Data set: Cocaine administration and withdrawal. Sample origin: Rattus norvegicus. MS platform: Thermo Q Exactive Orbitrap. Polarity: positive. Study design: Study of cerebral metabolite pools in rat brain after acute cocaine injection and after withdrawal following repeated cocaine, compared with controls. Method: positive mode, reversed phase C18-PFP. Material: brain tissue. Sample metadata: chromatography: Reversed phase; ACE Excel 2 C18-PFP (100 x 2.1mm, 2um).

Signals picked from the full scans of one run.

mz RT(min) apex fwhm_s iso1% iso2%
969.6 2.83 1.0e5 2 - -
522.1 2.83 7.5e4 3 - -
642.9 2.83 4.8e4 3 42 -
664.9 2.83 4.8e4 3 - -
971.7 2.83 4.5e4 3 - -
531.6 2.83 4.5e4 4 - -
678.6 2.83 4.3e4 1 - -
459.1 2.83 3.7e4 2 - -
371.2 2.83 3.7e4 3 - -
622.7 2.83 3.6e4 2 - -
492.1 2.83 1.4e5 4 - -
654.8 2.83 1.3e5 4 - -
872.8 2.83 6.4e4 5 - -
981.2 2.83 4.6e4 3 76 -
693.9 2.83 4.2e4 5 - -
997.4 2.83 4.1e4 4 60 -
727.4 2.84 1.3e5 3 - -
699.3 2.84 9.1e4 4 - -
545.9 2.84 8.9e4 2 - -
656.3 2.84 8.2e4 2 - -
340.3 2.84 6.2e4 3 - -
835.6 2.84 5.7e4 5 - -
430.4 2.84 4.9e4 2 - -
732.8 2.84 4.5e4 2 - -
199.0 2.84 4.4e4 10 - -
791.9 2.84 4.4e4 5 - -
784.1 2.84 4.3e4 1 - -
733.6 2.84 4.1e4 3 - -
980.4 2.84 3.6e4 3 - -
440.6 2.84 3.1e4 3 - -
653.2 2.84 3.0e4 9 - -
896.8 2.85 1.2e5 2 - -
673.6 2.85 1.2e5 2 - -
574.7 2.85 1.1e5 4 29 -
561.4 2.85 1.0e5 3 39 -
524.1 2.85 7.7e4 2 - -
215.5 2.85 6.6e4 2 - -
738.2 2.85 4.8e4 6 - -
257.2 2.85 4.6e4 4 - -
817.4 2.85 4.6e4 2 - -
